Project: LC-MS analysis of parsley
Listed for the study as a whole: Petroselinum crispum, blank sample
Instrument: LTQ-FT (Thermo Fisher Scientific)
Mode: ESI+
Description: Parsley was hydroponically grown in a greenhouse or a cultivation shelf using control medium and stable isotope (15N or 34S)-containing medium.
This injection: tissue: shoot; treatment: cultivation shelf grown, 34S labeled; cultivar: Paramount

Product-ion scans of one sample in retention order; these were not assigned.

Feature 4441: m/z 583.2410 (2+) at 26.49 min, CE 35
mz 361.2573 intens 999 | mz 415.2235 intens 359 | mz 424.7289 intens 531 | mz 481.5886 intens 451 | mz 492.8297 intens 315 | mz 535.7416 intens 291 | mz 551.0128 intens 360 | mz 564.2764 intens 407 | mz 565.3912 intens 436 | mz 920.6802 intens 566

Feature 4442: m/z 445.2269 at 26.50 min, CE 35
mz 283.1340 intens 999 | mz 333.8735 intens 77 | mz 345.0878 intens 92 | mz 384.1338 intens 61 | mz 399.0956 intens 90 | mz 401.1080 intens 56 | mz 409.1395 intens 94 | mz 409.8598 intens 76 | mz 427.4259 intens 110 | mz 436.2375 intens 64

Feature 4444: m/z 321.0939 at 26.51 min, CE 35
mz 159.1346 intens 391 | mz 205.0975 intens 227 | mz 231.0018 intens 285 | mz 236.1367 intens 451 | mz 275.0941 intens 999 | mz 285.1931 intens 345 | mz 290.7388 intens 228 | mz 303.2272 intens 949 | mz 304.2096 intens 209 | mz 312.2674 intens 256

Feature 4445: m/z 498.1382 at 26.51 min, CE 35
mz 276.0554 intens 222 | mz 335.9434 intens 278 | mz 337.0652 intens 26 | mz 348.0312 intens 21 | mz 360.1042 intens 42 | mz 378.0375 intens 165 | mz 420.0567 intens 39 | mz 438.0535 intens 999

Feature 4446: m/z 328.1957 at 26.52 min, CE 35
mz 103.0199 intens 70 | mz 121.0515 intens 999 | mz 148.9681 intens 39 | mz 196.1064 intens 21 | mz 242.0157 intens 34 | mz 265.2097 intens 24 | mz 282.2521 intens 34 | mz 310.1982 intens 86 | mz 311.0562 intens 59

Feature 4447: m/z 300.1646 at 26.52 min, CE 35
mz 103.0589 intens 48 | mz 120.9689 intens 999 | mz 138.0723 intens 65 | mz 282.7744 intens 482 | mz 286.0693 intens 79

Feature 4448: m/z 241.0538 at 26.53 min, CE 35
mz 100.9359 intens 48 | mz 134.9838 intens 52 | mz 223.0334 intens 999

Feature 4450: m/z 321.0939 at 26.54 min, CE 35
mz 159.0465 intens 212 | mz 162.9368 intens 297 | mz 222.8849 intens 381 | mz 236.1080 intens 411 | mz 259.0671 intens 298 | mz 261.0717 intens 576 | mz 274.9997 intens 863 | mz 280.2322 intens 247 | mz 292.8975 intens 254 | mz 303.0099 intens 999

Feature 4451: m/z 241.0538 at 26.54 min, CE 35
mz 101.0259 intens 61 | mz 134.9111 intens 57 | mz 152.9361 intens 24 | mz 222.9972 intens 999

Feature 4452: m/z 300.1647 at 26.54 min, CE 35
mz 103.0332 intens 36 | mz 120.9829 intens 999 | mz 138.0995 intens 51 | mz 281.2873 intens 36 | mz 286.0828 intens 97

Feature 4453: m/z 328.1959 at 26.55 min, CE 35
mz 103.0508 intens 85 | mz 120.9874 intens 999 | mz 166.0036 intens 21 | mz 282.2553 intens 39 | mz 283.1506 intens 38 | mz 309.2782 intens 25 | mz 310.3860 intens 82 | mz 318.8102 intens 21

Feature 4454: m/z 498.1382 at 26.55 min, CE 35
mz 276.0232 intens 236 | mz 335.9550 intens 307 | mz 336.9818 intens 25 | mz 360.0790 intens 42 | mz 378.0464 intens 160 | mz 420.0820 intens 34 | mz 438.0316 intens 999

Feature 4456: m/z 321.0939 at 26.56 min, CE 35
mz 126.9071 intens 140 | mz 158.8340 intens 144 | mz 163.0248 intens 180 | mz 209.9980 intens 219 | mz 231.1478 intens 122 | mz 242.7853 intens 208 | mz 250.3155 intens 181 | mz 261.0056 intens 337 | mz 275.0527 intens 391 | mz 303.1053 intens 999

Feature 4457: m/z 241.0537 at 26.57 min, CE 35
mz 101.0183 intens 51 | mz 135.0004 intens 53 | mz 223.0233 intens 999

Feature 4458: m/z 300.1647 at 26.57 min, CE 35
mz 103.0380 intens 48 | mz 120.9784 intens 999 | mz 138.0029 intens 39 | mz 281.2557 intens 75 | mz 281.9714 intens 85 | mz 282.7776 intens 540 | mz 286.0633 intens 211

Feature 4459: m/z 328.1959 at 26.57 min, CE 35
mz 103.0256 intens 97 | mz 120.9814 intens 999 | mz 282.2992 intens 34 | mz 283.0259 intens 25 | mz 309.2290 intens 43 | mz 310.1958 intens 84

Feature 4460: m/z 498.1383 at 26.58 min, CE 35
mz 276.0015 intens 267 | mz 336.0066 intens 290 | mz 337.0837 intens 27 | mz 348.0830 intens 23 | mz 360.0381 intens 36 | mz 378.1570 intens 157 | mz 420.1768 intens 32 | mz 437.9897 intens 999

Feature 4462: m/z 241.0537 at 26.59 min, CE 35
mz 100.9612 intens 52 | mz 134.9069 intens 56 | mz 223.0089 intens 999

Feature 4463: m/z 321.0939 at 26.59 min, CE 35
mz 158.0638 intens 334 | mz 159.0394 intens 695 | mz 218.9093 intens 447 | mz 236.2033 intens 369 | mz 261.2799 intens 676 | mz 274.9899 intens 553 | mz 277.3312 intens 335 | mz 284.9490 intens 786 | mz 303.2148 intens 999 | mz 312.2009 intens 349

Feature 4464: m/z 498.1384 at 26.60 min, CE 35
mz 276.0578 intens 261 | mz 317.9675 intens 26 | mz 335.9582 intens 286 | mz 337.0920 intens 24 | mz 360.0851 intens 44 | mz 378.0242 intens 172 | mz 438.0169 intens 999

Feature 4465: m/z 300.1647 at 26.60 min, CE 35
mz 102.9549 intens 36 | mz 120.9412 intens 999 | mz 137.9891 intens 54 | mz 286.2017 intens 113

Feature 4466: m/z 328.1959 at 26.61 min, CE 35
mz 103.0198 intens 110 | mz 121.0078 intens 999 | mz 165.9622 intens 36 | mz 282.2315 intens 27 | mz 283.0315 intens 38 | mz 310.0452 intens 80

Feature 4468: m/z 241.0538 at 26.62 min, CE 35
mz 101.0557 intens 51 | mz 135.0203 intens 50 | mz 223.0460 intens 999

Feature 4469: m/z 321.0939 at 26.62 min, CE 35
mz 156.9047 intens 197 | mz 158.1482 intens 202 | mz 159.0071 intens 215 | mz 200.9704 intens 168 | mz 219.0497 intens 397 | mz 236.1850 intens 274 | mz 260.8361 intens 657 | mz 293.0916 intens 424 | mz 295.0580 intens 467 | mz 303.2581 intens 999

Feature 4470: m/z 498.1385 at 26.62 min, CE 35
mz 275.9980 intens 241 | mz 318.0907 intens 21 | mz 335.9911 intens 337 | mz 337.0387 intens 23 | mz 360.1370 intens 35 | mz 378.0970 intens 175 | mz 419.9851 intens 29 | mz 438.0635 intens 999

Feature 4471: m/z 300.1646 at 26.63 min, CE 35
mz 103.1169 intens 39 | mz 121.0448 intens 999 | mz 137.9850 intens 44 | mz 282.7391 intens 460 | mz 286.0727 intens 184

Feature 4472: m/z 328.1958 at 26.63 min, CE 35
mz 103.0633 intens 60 | mz 120.9859 intens 999 | mz 149.0274 intens 21 | mz 165.9928 intens 26 | mz 280.0939 intens 28 | mz 282.1337 intens 66 | mz 283.0063 intens 42 | mz 310.1617 intens 100

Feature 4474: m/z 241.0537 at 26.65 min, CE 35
mz 101.0229 intens 49 | mz 134.9817 intens 51 | mz 223.0284 intens 999

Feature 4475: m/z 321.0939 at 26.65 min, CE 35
mz 158.1590 intens 300 | mz 159.0798 intens 919 | mz 162.8638 intens 506 | mz 224.8958 intens 301 | mz 260.9836 intens 999 | mz 275.0560 intens 496 | mz 277.1946 intens 359 | mz 301.2278 intens 401 | mz 302.2070 intens 270 | mz 303.1031 intens 700

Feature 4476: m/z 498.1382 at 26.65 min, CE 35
mz 276.0722 intens 218 | mz 318.0237 intens 24 | mz 336.0099 intens 274 | mz 337.0032 intens 29 | mz 360.1448 intens 38 | mz 378.0533 intens 159 | mz 420.0844 intens 27 | mz 438.0476 intens 999

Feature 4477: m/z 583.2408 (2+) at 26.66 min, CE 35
mz 361.0856 intens 999 | mz 406.9161 intens 419 | mz 462.9976 intens 381 | mz 481.6060 intens 241 | mz 500.7822 intens 293 | mz 507.3847 intens 259 | mz 519.2177 intens 412 | mz 540.2452 intens 228 | mz 553.2296 intens 302 | mz 565.3998 intens 686

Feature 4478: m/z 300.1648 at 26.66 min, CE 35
mz 103.0078 intens 32 | mz 121.0350 intens 999 | mz 138.0676 intens 33 | mz 286.1097 intens 232 | mz 290.9124 intens 27

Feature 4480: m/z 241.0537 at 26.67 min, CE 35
mz 100.9501 intens 47 | mz 135.0104 intens 52 | mz 223.0092 intens 999

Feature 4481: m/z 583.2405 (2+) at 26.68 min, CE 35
mz 361.0318 intens 999 | mz 409.1423 intens 208 | mz 450.2385 intens 193 | mz 508.6192 intens 167 | mz 516.9598 intens 179 | mz 522.5942 intens 202 | mz 557.6390 intens 195 | mz 565.4858 intens 596 | mz 691.2496 intens 231 | mz 723.0276 intens 250

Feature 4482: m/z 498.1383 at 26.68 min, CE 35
mz 276.0859 intens 280 | mz 318.0836 intens 24 | mz 335.9667 intens 308 | mz 337.0292 intens 21 | mz 348.1104 intens 25 | mz 360.0289 intens 39 | mz 378.0963 intens 164 | mz 420.0708 intens 35 | mz 438.1097 intens 999

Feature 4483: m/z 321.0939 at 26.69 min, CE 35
mz 139.0828 intens 88 | mz 223.0649 intens 100 | mz 261.1415 intens 474 | mz 275.1100 intens 463 | mz 285.0505 intens 210 | mz 293.2274 intens 89 | mz 297.9001 intens 90 | mz 302.2031 intens 124 | mz 303.1766 intens 999 | mz 311.7584 intens 237

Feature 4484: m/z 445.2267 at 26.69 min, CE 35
mz 283.1152 intens 999 | mz 285.1922 intens 57 | mz 312.2132 intens 204 | mz 325.1363 intens 62 | mz 330.2910 intens 68 | mz 341.1633 intens 81 | mz 385.2235 intens 51 | mz 426.4037 intens 161 | mz 427.2364 intens 309 | mz 436.9023 intens 58

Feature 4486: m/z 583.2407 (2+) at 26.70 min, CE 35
mz 245.3289 intens 168 | mz 361.1560 intens 999 | mz 401.0532 intens 172 | mz 407.2120 intens 209 | mz 451.1724 intens 174 | mz 537.8647 intens 158 | mz 564.8405 intens 423 | mz 565.5567 intens 216 | mz 729.0975 intens 193 | mz 733.9789 intens 178

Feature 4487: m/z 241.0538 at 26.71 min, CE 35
mz 101.0279 intens 55 | mz 134.9984 intens 48 | mz 223.0677 intens 999

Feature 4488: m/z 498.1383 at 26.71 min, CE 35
mz 276.0170 intens 243 | mz 335.9900 intens 312 | mz 337.1321 intens 23 | mz 360.1979 intens 38 | mz 378.0206 intens 160 | mz 420.1519 intens 31 | mz 438.0296 intens 999

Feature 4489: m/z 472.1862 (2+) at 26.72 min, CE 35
mz 249.9609 intens 56 | mz 331.0121 intens 38 | mz 360.9538 intens 999 | mz 361.7813 intens 36 | mz 439.0590 intens 30 | mz 499.1653 intens 64

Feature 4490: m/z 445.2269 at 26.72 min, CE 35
mz 280.2212 intens 73 | mz 283.1135 intens 999 | mz 312.1943 intens 178 | mz 334.1842 intens 104 | mz 343.1258 intens 51 | mz 384.7995 intens 47 | mz 418.9955 intens 70 | mz 426.1407 intens 93 | mz 427.2901 intens 290 | mz 435.7046 intens 66

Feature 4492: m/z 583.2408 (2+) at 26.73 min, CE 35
mz 259.2837 intens 127 | mz 361.1194 intens 999 | mz 407.2288 intens 369 | mz 420.8431 intens 136 | mz 484.0430 intens 115 | mz 523.4437 intens 129 | mz 529.0187 intens 124 | mz 538.1719 intens 107 | mz 565.3994 intens 525 | mz 729.0628 intens 118

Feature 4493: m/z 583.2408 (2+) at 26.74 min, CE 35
mz 345.2085 intens 126 | mz 361.0622 intens 999 | mz 421.2078 intens 130 | mz 471.8905 intens 430 | mz 521.1702 intens 152 | mz 560.0626 intens 134 | mz 565.2786 intens 141 | mz 566.4410 intens 158 | mz 637.2774 intens 93 | mz 659.0214 intens 123

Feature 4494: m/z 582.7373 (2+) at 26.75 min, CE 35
mz 332.2581 intens 385 | mz 360.2455 intens 584 | mz 361.0944 intens 999 | mz 421.5186 intens 499 | mz 450.3465 intens 540 | mz 495.0691 intens 374 | mz 536.8246 intens 466 | mz 538.4190 intens 645 | mz 564.5225 intens 476 | mz 920.9516 intens 391

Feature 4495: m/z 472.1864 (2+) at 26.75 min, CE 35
mz 222.8323 intens 20 | mz 249.9258 intens 49 | mz 330.9449 intens 35 | mz 360.9481 intens 999 | mz 361.7391 intens 27 | mz 439.0032 intens 30 | mz 499.1743 intens 65

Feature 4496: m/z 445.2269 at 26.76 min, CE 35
mz 196.1801 intens 110 | mz 279.9578 intens 66 | mz 283.1522 intens 999 | mz 312.3825 intens 176 | mz 329.1779 intens 76 | mz 334.1815 intens 89 | mz 358.1130 intens 73 | mz 426.2950 intens 232 | mz 427.2919 intens 363 | mz 438.9601 intens 77

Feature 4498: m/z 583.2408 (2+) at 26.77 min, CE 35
mz 245.0381 intens 121 | mz 361.0254 intens 999 | mz 375.3098 intens 130 | mz 404.2081 intens 126 | mz 407.2640 intens 102 | mz 536.9926 intens 166 | mz 551.6583 intens 135 | mz 565.3983 intens 167 | mz 792.1910 intens 146 | mz 919.6479 intens 294

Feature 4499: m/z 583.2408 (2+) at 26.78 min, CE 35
mz 331.0388 intens 171 | mz 342.7538 intens 95 | mz 361.0481 intens 999 | mz 407.2985 intens 129 | mz 471.8593 intens 307 | mz 499.0225 intens 94 | mz 544.3196 intens 117 | mz 565.1970 intens 362 | mz 566.1481 intens 165 | mz 575.0189 intens 98

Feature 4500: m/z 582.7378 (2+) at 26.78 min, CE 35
mz 360.3281 intens 934 | mz 361.1157 intens 999 | mz 413.0045 intens 347 | mz 450.2212 intens 728 | mz 517.5662 intens 384 | mz 522.7195 intens 511 | mz 536.6921 intens 850 | mz 547.1984 intens 637 | mz 564.3486 intens 972 | mz 565.2759 intens 646

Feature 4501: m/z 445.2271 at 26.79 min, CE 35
mz 196.0978 intens 197 | mz 223.2287 intens 91 | mz 280.0984 intens 191 | mz 282.0771 intens 116 | mz 283.0932 intens 999 | mz 312.2097 intens 363 | mz 334.3342 intens 196 | mz 401.4327 intens 89 | mz 426.1772 intens 299 | mz 427.2949 intens 475

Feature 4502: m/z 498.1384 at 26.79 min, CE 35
mz 276.0171 intens 239 | mz 318.0121 intens 22 | mz 335.9792 intens 327 | mz 360.1727 intens 40 | mz 378.0413 intens 150 | mz 420.0478 intens 32 | mz 438.1005 intens 999

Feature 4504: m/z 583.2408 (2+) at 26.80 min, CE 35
mz 361.0991 intens 999 | mz 433.9412 intens 100 | mz 437.2746 intens 102 | mz 450.3888 intens 108 | mz 451.3426 intens 96 | mz 463.1268 intens 139 | mz 490.2332 intens 95 | mz 538.8156 intens 120 | mz 564.5051 intens 132 | mz 565.3795 intens 304

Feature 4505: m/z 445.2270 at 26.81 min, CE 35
mz 196.2195 intens 151 | mz 222.8034 intens 88 | mz 280.1458 intens 138 | mz 283.1895 intens 999 | mz 312.0649 intens 262 | mz 384.8132 intens 137 | mz 409.2699 intens 93 | mz 426.0239 intens 133 | mz 427.1472 intens 430 | mz 439.3117 intens 195

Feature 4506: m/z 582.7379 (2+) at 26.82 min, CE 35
mz 359.3472 intens 364 | mz 360.2131 intens 519 | mz 361.1860 intens 634 | mz 407.4661 intens 266 | mz 450.1039 intens 656 | mz 522.1076 intens 247 | mz 536.4317 intens 387 | mz 537.3099 intens 719 | mz 564.3302 intens 999 | mz 565.1209 intens 308

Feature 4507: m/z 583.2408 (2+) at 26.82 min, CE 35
mz 361.1306 intens 999 | mz 398.1481 intens 72 | mz 409.0617 intens 105 | mz 421.2021 intens 85 | mz 452.5054 intens 80 | mz 456.7004 intens 62 | mz 471.8680 intens 280 | mz 472.5991 intens 56 | mz 565.3622 intens 85 | mz 566.2618 intens 57

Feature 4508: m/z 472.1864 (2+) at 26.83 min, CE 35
mz 250.0310 intens 63 | mz 330.9725 intens 28 | mz 360.9914 intens 999 | mz 361.7393 intens 39 | mz 439.2051 intens 24 | mz 499.1984 intens 99

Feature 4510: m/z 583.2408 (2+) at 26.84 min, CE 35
mz 360.3611 intens 100 | mz 361.2339 intens 999 | mz 409.1872 intens 80 | mz 416.3226 intens 81 | mz 420.8948 intens 139 | mz 547.3016 intens 94 | mz 565.1077 intens 341 | mz 573.5657 intens 104 | mz 717.8528 intens 120 | mz 733.5557 intens 101

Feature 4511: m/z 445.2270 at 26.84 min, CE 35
mz 280.1861 intens 207 | mz 282.1079 intens 116 | mz 283.2069 intens 999 | mz 312.2303 intens 203 | mz 333.0291 intens 298 | mz 333.8651 intens 784 | mz 409.2952 intens 169 | mz 426.4880 intens 317 | mz 427.3213 intens 529 | mz 429.1536 intens 131

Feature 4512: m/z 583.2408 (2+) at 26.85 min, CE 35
mz 307.4550 intens 113 | mz 325.2122 intens 99 | mz 361.0661 intens 999 | mz 472.0075 intens 297 | mz 498.8128 intens 99 | mz 539.1124 intens 101 | mz 547.2860 intens 192 | mz 565.3577 intens 425 | mz 568.6940 intens 112 | mz 728.6877 intens 131

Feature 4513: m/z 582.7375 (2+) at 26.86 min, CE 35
mz 359.0996 intens 301 | mz 360.0706 intens 460 | mz 361.1631 intens 999 | mz 384.1332 intens 241 | mz 420.2316 intens 205 | mz 443.0307 intens 205 | mz 560.6897 intens 248 | mz 562.0180 intens 407 | mz 565.2226 intens 305 | mz 571.0751 intens 523

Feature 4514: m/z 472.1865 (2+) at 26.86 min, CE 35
mz 250.0208 intens 62 | mz 330.9816 intens 36 | mz 360.9595 intens 999 | mz 361.7704 intens 33 | mz 439.1737 intens 22 | mz 499.1252 intens 75

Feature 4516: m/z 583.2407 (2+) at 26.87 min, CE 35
mz 361.1485 intens 999 | mz 407.1519 intens 94 | mz 454.3478 intens 91 | mz 459.1165 intens 89 | mz 536.8633 intens 167 | mz 539.2900 intens 202 | mz 564.5435 intens 97 | mz 565.2763 intens 239 | mz 631.4297 intens 129 | mz 920.5528 intens 99

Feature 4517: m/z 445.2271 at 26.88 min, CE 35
mz 196.0997 intens 220 | mz 197.1389 intens 180 | mz 280.1302 intens 278 | mz 283.0198 intens 684 | mz 333.3198 intens 999 | mz 334.1920 intens 522 | mz 401.1243 intens 337 | mz 426.1803 intens 187 | mz 427.2317 intens 958 | mz 439.0222 intens 330

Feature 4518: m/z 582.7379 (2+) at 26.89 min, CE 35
mz 359.2112 intens 947 | mz 360.1749 intens 391 | mz 361.1507 intens 999 | mz 406.0924 intens 357 | mz 420.1781 intens 657 | mz 530.7803 intens 408 | mz 536.8408 intens 997 | mz 547.2396 intens 727 | mz 564.6353 intens 464 | mz 565.3828 intens 397

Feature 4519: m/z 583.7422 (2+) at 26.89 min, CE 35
mz 308.3718 intens 73 | mz 310.0823 intens 88 | mz 361.0347 intens 999 | mz 421.4420 intens 84 | mz 472.0327 intens 352 | mz 496.0380 intens 75 | mz 547.0126 intens 101 | mz 562.9586 intens 164 | mz 565.3207 intens 168 | mz 690.8401 intens 177

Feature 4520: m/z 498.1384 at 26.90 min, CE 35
mz 276.0834 intens 252 | mz 335.9755 intens 315 | mz 337.1227 intens 22 | mz 360.0300 intens 35 | mz 378.0583 intens 162 | mz 420.0376 intens 38 | mz 438.0480 intens 999

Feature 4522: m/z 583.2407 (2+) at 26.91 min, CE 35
mz 245.0210 intens 127 | mz 361.0588 intens 999 | mz 409.1612 intens 104 | mz 421.2355 intens 116 | mz 436.0405 intens 161 | mz 488.9385 intens 117 | mz 561.2804 intens 109 | mz 564.4595 intens 296 | mz 573.5554 intens 141 | mz 698.8837 intens 107

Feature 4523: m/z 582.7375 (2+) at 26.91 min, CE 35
mz 321.1078 intens 417 | mz 359.0999 intens 323 | mz 361.1483 intens 711 | mz 375.1106 intens 304 | mz 402.2455 intens 441 | mz 420.3767 intens 359 | mz 470.8868 intens 421 | mz 494.4641 intens 268 | mz 564.7063 intens 999 | mz 919.6641 intens 422

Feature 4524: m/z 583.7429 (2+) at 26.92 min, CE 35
mz 325.0600 intens 106 | mz 360.5671 intens 298 | mz 361.2214 intens 999 | mz 408.9315 intens 422 | mz 471.6531 intens 134 | mz 522.8229 intens 147 | mz 565.2438 intens 194 | mz 620.2872 intens 183 | mz 723.7706 intens 141 | mz 729.0637 intens 315

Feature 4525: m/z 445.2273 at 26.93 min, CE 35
mz 223.2159 intens 242 | mz 283.1534 intens 402 | mz 298.3388 intens 335 | mz 312.2229 intens 213 | mz 333.7953 intens 999 | mz 401.3210 intens 410 | mz 415.8703 intens 241 | mz 426.2422 intens 433 | mz 427.2210 intens 786 | mz 429.1217 intens 239

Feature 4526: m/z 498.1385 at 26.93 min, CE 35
mz 276.0242 intens 274 | mz 335.9599 intens 312 | mz 337.1120 intens 22 | mz 348.0742 intens 21 | mz 360.1251 intens 36 | mz 378.0394 intens 181 | mz 420.0482 intens 23 | mz 438.0494 intens 999

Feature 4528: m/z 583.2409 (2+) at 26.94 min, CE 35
mz 245.1319 intens 240 | mz 361.1531 intens 999 | mz 409.0413 intens 195 | mz 421.1055 intens 215 | mz 461.2671 intens 158 | mz 485.2300 intens 215 | mz 519.4442 intens 241 | mz 547.4326 intens 148 | mz 565.3047 intens 522 | mz 919.9520 intens 148

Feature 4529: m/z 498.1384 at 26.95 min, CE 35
mz 276.0019 intens 282 | mz 336.0049 intens 306 | mz 337.0565 intens 37 | mz 347.9572 intens 23 | mz 360.1113 intens 40 | mz 378.0995 intens 152 | mz 401.9547 intens 25 | mz 420.0682 intens 26 | mz 438.0179 intens 999

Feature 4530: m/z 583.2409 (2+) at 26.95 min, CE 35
mz 245.0549 intens 159 | mz 361.2411 intens 999 | mz 385.3112 intens 169 | mz 403.2136 intens 132 | mz 421.3092 intens 134 | mz 434.2066 intens 133 | mz 443.7484 intens 144 | mz 551.3989 intens 133 | mz 565.4330 intens 539 | mz 921.6474 intens 169

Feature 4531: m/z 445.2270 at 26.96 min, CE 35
mz 195.9781 intens 247 | mz 280.1670 intens 228 | mz 283.1876 intens 233 | mz 312.0940 intens 149 | mz 313.3206 intens 160 | mz 333.8123 intens 999 | mz 426.4852 intens 261 | mz 427.2481 intens 570 | mz 433.5055 intens 612 | mz 438.8282 intens 154

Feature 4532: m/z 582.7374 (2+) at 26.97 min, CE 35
mz 245.0881 intens 293 | mz 377.9042 intens 271 | mz 390.9998 intens 275 | mz 420.4719 intens 331 | mz 536.2553 intens 586 | mz 564.1830 intens 439 | mz 565.3918 intens 449 | mz 570.5248 intens 289 | mz 919.6131 intens 999 | mz 920.5121 intens 292

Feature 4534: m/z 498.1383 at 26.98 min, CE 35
mz 275.9885 intens 236 | mz 317.9936 intens 21 | mz 335.9592 intens 296 | mz 337.0539 intens 26 | mz 360.0363 intens 38 | mz 378.1182 intens 167 | mz 401.9679 intens 20 | mz 420.1363 intens 31 | mz 438.0249 intens 999

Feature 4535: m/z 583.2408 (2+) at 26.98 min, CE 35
mz 361.2438 intens 841 | mz 429.1262 intens 295 | mz 452.1630 intens 338 | mz 500.8229 intens 560 | mz 509.2690 intens 276 | mz 550.9736 intens 404 | mz 564.9611 intens 999 | mz 919.7304 intens 547 | mz 920.7725 intens 255 | mz 921.7601 intens 391

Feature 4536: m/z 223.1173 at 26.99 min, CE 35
mz 83.0390 intens 55 | mz 144.9045 intens 149 | mz 152.0230 intens 37 | mz 162.8561 intens 999 | mz 177.0367 intens 29 | mz 195.0935 intens 24 | mz 204.9889 intens 99 | mz 207.0191 intens 134

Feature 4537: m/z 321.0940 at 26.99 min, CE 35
mz 219.0686 intens 31 | mz 236.0928 intens 999 | mz 261.0917 intens 25 | mz 262.1239 intens 27 | mz 275.1902 intens 29 | mz 303.1551 intens 45

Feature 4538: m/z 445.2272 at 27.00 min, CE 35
mz 283.1659 intens 550 | mz 333.6723 intens 999 | mz 334.3142 intens 538 | mz 385.2621 intens 330 | mz 401.4471 intens 586 | mz 416.0896 intens 378 | mz 427.3431 intens 928 | mz 433.4483 intens 727 | mz 434.4027 intens 364 | mz 436.0909 intens 387

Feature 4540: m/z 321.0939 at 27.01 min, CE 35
mz 236.1350 intens 999 | mz 261.0868 intens 69 | mz 262.2000 intens 25 | mz 275.1564 intens 60 | mz 303.2523 intens 31

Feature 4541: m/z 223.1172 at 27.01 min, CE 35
mz 83.0149 intens 60 | mz 144.8901 intens 171 | mz 152.0533 intens 51 | mz 162.9385 intens 999 | mz 177.0832 intens 31 | mz 205.1437 intens 90 | mz 207.0531 intens 129

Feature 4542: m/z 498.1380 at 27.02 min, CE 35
mz 276.0056 intens 260 | mz 317.9668 intens 21 | mz 335.9998 intens 339 | mz 360.0698 intens 40 | mz 378.1275 intens 162 | mz 401.8722 intens 22 | mz 420.0740 intens 45 | mz 438.0384 intens 999

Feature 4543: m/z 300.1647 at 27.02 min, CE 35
mz 88.9720 intens 20 | mz 103.0754 intens 40 | mz 121.0402 intens 999 | mz 138.1024 intens 69 | mz 246.1437 intens 27 | mz 281.1269 intens 45 | mz 282.0425 intens 147 | mz 282.8391 intens 430 | mz 286.1723 intens 92

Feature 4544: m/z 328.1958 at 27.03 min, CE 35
mz 102.9434 intens 89 | mz 120.9288 intens 999 | mz 165.9785 intens 26 | mz 282.0106 intens 30 | mz 282.8163 intens 50 | mz 310.1328 intens 68

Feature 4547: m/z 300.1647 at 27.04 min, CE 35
mz 102.9500 intens 47 | mz 120.9932 intens 999 | mz 137.9939 intens 77 | mz 281.2720 intens 36 | mz 281.9415 intens 32 | mz 282.6862 intens 519 | mz 286.1304 intens 74

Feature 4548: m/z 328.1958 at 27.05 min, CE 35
mz 103.0649 intens 67 | mz 120.9351 intens 999 | mz 282.2373 intens 57 | mz 310.2723 intens 41

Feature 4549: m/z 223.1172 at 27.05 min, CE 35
mz 83.0338 intens 61 | mz 100.9447 intens 29 | mz 144.9555 intens 133 | mz 151.9720 intens 49 | mz 162.8589 intens 999 | mz 177.1002 intens 46 | mz 194.9723 intens 29 | mz 205.0399 intens 155 | mz 207.0218 intens 181 | mz 208.8070 intens 24

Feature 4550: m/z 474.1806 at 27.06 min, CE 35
mz 230.9242 intens 98 | mz 248.8961 intens 91 | mz 375.0922 intens 94 | mz 392.8867 intens 441 | mz 410.8067 intens 999 | mz 456.2157 intens 33

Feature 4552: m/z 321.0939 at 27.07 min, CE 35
mz 201.0472 intens 40 | mz 222.8527 intens 42 | mz 230.8859 intens 53 | mz 236.1887 intens 999 | mz 261.0018 intens 82 | mz 270.0857 intens 49 | mz 273.1858 intens 38 | mz 275.1537 intens 149 | mz 285.2699 intens 58 | mz 303.1013 intens 314

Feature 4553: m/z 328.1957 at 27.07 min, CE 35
mz 102.9110 intens 81 | mz 121.0201 intens 999 | mz 166.0295 intens 27 | mz 310.2775 intens 33

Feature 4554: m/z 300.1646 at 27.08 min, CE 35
mz 102.9699 intens 42 | mz 120.9782 intens 999 | mz 137.9827 intens 56 | mz 281.2001 intens 28 | mz 281.8087 intens 30 | mz 282.7299 intens 522 | mz 286.1339 intens 57

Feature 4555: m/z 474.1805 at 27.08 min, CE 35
mz 231.1138 intens 75 | mz 248.8846 intens 77 | mz 357.1010 intens 24 | mz 374.1733 intens 30 | mz 374.8812 intens 159 | mz 392.2910 intens 62 | mz 393.0314 intens 436 | mz 410.1458 intens 95 | mz 410.8320 intens 999 | mz 456.2856 intens 26

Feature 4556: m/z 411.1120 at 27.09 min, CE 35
mz 213.1459 intens 275 | mz 230.9649 intens 222 | mz 249.0502 intens 136 | mz 260.9753 intens 79 | mz 276.9865 intens 77 | mz 321.0444 intens 58 | mz 351.0822 intens 77 | mz 367.0636 intens 61 | mz 375.1671 intens 129 | mz 392.9094 intens 999

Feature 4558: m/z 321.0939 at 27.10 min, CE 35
mz 158.8673 intens 54 | mz 214.9510 intens 39 | mz 230.9826 intens 82 | mz 236.1351 intens 999 | mz 261.1147 intens 49 | mz 264.2393 intens 50 | mz 279.9105 intens 44 | mz 284.9561 intens 84 | mz 303.1247 intens 278 | mz 311.3819 intens 58

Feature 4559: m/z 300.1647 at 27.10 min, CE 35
mz 102.9582 intens 39 | mz 120.9594 intens 999 | mz 137.9794 intens 68 | mz 281.6956 intens 48 | mz 286.0521 intens 56

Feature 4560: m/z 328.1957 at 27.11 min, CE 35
mz 103.0435 intens 82 | mz 121.0658 intens 999 | mz 282.1727 intens 34 | mz 282.9117 intens 47 | mz 310.2822 intens 34

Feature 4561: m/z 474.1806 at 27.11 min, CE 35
mz 231.0391 intens 79 | mz 248.9586 intens 95 | mz 357.1645 intens 25 | mz 374.2796 intens 48 | mz 374.9813 intens 162 | mz 392.2172 intens 37 | mz 392.9756 intens 478 | mz 410.1596 intens 140 | mz 410.8716 intens 999 | mz 456.9346 intens 24
